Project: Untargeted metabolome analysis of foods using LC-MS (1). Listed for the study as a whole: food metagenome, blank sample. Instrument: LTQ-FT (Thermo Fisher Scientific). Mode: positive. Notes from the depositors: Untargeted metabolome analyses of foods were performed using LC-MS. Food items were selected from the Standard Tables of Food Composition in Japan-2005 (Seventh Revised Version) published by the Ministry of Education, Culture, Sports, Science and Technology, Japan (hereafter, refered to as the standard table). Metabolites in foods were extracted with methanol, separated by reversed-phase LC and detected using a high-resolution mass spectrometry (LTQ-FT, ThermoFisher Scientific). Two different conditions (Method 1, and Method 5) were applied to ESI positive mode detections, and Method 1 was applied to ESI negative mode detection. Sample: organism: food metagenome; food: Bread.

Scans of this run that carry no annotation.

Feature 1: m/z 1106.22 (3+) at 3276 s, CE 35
1922.0988 : 100,
1912.8885 : 75,
1971.7096 : 49,
1061.6780 : 41,
1952.9972 : 41,
1196.7706 : 35,
1338.2837 : 35,
1439.1031 : 35,
1956.7151 : 27,
852.5037 : 26,
923.5629 : 25,
1439.7771 : 24,
1932.3488 : 24,
1222.9724 : 21,
1976.2458 : 20,
1964.8427 : 18,
1968.3734 : 18,
1188.1384 : 17,
1975.3041 : 16,
1231.9082 : 15,
1087.7397 : 15,
1948.6785 : 14,
1140.1555 : 13,
640.2227 : 13,
1990.1575 : 11,
1955.2670 : 11,
1232.5889 : 11,
1329.2841 : 10

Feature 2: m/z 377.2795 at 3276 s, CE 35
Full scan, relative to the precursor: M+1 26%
359.2972 : 100,
342.3690 : 4

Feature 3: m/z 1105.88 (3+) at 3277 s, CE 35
1986.3644 : 100,
1985.7107 : 82,
1990.6603 : 61,
1978.3290 : 35,
1996.5695 : 17,
1995.6168 : 17,
1948.8210 : 15,
1969.7942 : 13,
1989.1205 : 13,
1981.6560 : 10,
1980.5082 : 9,
1940.7751 : 8,
1823.7292 : 6,
1897.1886 : 5,
1987.1648 : 4,
1196.3289 : 4,
1916.5787 : 4,
1870.4874 : 3,
1430.5171 : 3,
1947.9926 : 3,
1997.2415 : 3,
1975.4442 : 3,
1747.9237 : 3,
1394.8663 : 3,
1547.4149 : 3,
1949.6185 : 2,
1928.9401 : 2,
1360.7401 : 2

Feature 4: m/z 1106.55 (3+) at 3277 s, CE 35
1983.9437 : 100,
1956.7826 : 68,
1232.4117 : 40,
1952.8173 : 36,
1338.9045 : 28,
1196.8745 : 24,
1187.9349 : 24,
1963.5255 : 22,
923.4275 : 19,
1439.6758 : 15,
1964.1840 : 15,
1062.0801 : 14,
1188.6554 : 12,
1338.2179 : 12,
1988.1744 : 12,
852.3734 : 11,
1329.6122 : 10,
1056.0950 : 10,
1131.3948 : 9,
1175.7731 : 9,
1068.2661 : 9,
1513.4865 : 8,
1592.5468 : 8,
1223.9368 : 8,
924.3978 : 8,
1999.9353 : 7,
1905.1517 : 7,
1932.6564 : 7

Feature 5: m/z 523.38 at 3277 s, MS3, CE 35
457.4178 : 100,
487.4357 : 87,
505.3054 : 46,
469.4161 : 12,
445.4795 : 6,
439.3433 : 4,
427.3660 : 3,
451.3727 : 2

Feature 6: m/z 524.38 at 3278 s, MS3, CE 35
458.4466 : 100,
488.4676 : 82,
506.3125 : 51,
470.3639 : 17,
457.4536 : 15,
487.6132 : 14,
505.5891 : 8,
446.3136 : 6,
440.4032 : 4,
428.3602 : 3,
445.3459 : 3,
452.3837 : 3,
380.4097 : 2

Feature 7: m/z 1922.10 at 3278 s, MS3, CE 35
1898.3911 : 100,
1876.4412 : 94,
1893.8540 : 64,
1804.9055 : 60,
1907.5154 : 48,
1915.0850 : 42,
1889.3059 : 26,
1914.1760 : 15,
1911.9998 : 15,
1814.8994 : 10,
1886.4512 : 10,
1809.6709 : 9,
1845.1760 : 8,
1732.8245 : 8,
1587.4143 : 7,
1841.0586 : 7,
1865.2058 : 6,
1806.9592 : 5,
1896.3215 : 5,
1857.1245 : 5,
1219.4170 : 5,
1826.9961 : 5,
1916.9377 : 4,
1639.8416 : 4,
878.5731 : 4,
1906.2131 : 3,
1911.3220 : 3

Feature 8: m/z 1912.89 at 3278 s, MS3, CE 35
1889.9558 : 100,
1835.9578 : 77,
1877.8113 : 71,
1790.6038 : 59,
1904.3918 : 44,
1878.9011 : 42,
1853.1375 : 41,
1754.3625 : 39,
1865.8667 : 38,
1873.2754 : 37,
1885.6472 : 30,
1726.3289 : 29,
1404.8008 : 29,
1126.4277 : 19,
1895.4695 : 18,
1831.8027 : 18,
1876.3809 : 18,
1834.0591 : 17,
1707.2375 : 17,
1768.3074 : 17,
1890.6843 : 16,
1863.4333 : 16,
1905.2708 : 16,
1131.8745 : 15,
1906.6189 : 14,
1808.2444 : 14,
1907.4753 : 12,
1908.9417 : 11

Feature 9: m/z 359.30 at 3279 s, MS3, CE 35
342.3513 : 100,
288.1985 : 38,
341.4718 : 19,
271.1973 : 17,
243.1421 : 14,
253.2579 : 12,
245.1930 : 7,
225.3369 : 6,
324.3392 : 6,
202.9998 : 5,
218.2042 : 5,
206.2198 : 3,
270.3277 : 3,
234.9493 : 3,
185.1534 : 3,
215.1283 : 2

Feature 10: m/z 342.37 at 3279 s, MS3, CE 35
300.2185 : 100,
325.4724 : 44,
243.3320 : 40,
218.1781 : 39,
297.1517 : 38,
324.6254 : 32,
197.1553 : 31,
164.0061 : 30,
253.2635 : 29,
204.2075 : 29,
225.1569 : 28,
257.3448 : 26,
255.2170 : 24,
215.2703 : 22,
272.3365 : 19,
282.1899 : 18,
273.2039 : 15,
216.2691 : 12,
271.1609 : 11,
220.0131 : 11,
245.1553 : 11,
162.0727 : 10,
178.1054 : 10

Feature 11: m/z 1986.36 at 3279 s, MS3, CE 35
1958.4834 : 100,
1897.5645 : 95,
1941.6028 : 93,
1946.9180 : 88,
1927.7271 : 48,
1956.4368 : 33,
1960.8096 : 29,
1983.1516 : 26,
1884.9302 : 25,
1972.6833 : 20,
1959.1853 : 20,
1962.6072 : 20,
1974.2820 : 20,
1908.2498 : 19,
1928.3430 : 19,
1937.1682 : 18,
1951.6279 : 18,
1935.7449 : 17,
1882.5447 : 14,
1896.5781 : 14,
1925.5830 : 14,
1955.3982 : 13,
1835.9763 : 11,
1714.2869 : 10,
1717.0642 : 10,
1968.7375 : 8,
1904.9900 : 8,
1957.4500 : 7

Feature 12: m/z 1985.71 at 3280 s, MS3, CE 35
1923.8428 : 100,
1958.1882 : 63,
1945.2349 : 49,
1976.1436 : 38,
1954.4871 : 30,
1963.6841 : 23,
1969.0820 : 22,
1980.4724 : 21,
1931.4487 : 20,
1926.8989 : 16,
1949.3572 : 16,
1953.3738 : 14,
1955.3728 : 13,
1976.8662 : 12,
1968.3242 : 12,
1978.2444 : 11,
1884.7468 : 11,
1971.8091 : 11,
1877.8718 : 10,
1965.2385 : 8,
1821.0332 : 8,
1911.5598 : 7,
1974.2532 : 7,
1914.9954 : 6,
1930.0959 : 5,
1929.1626 : 5,
1966.6938 : 5,
1967.4260 : 3
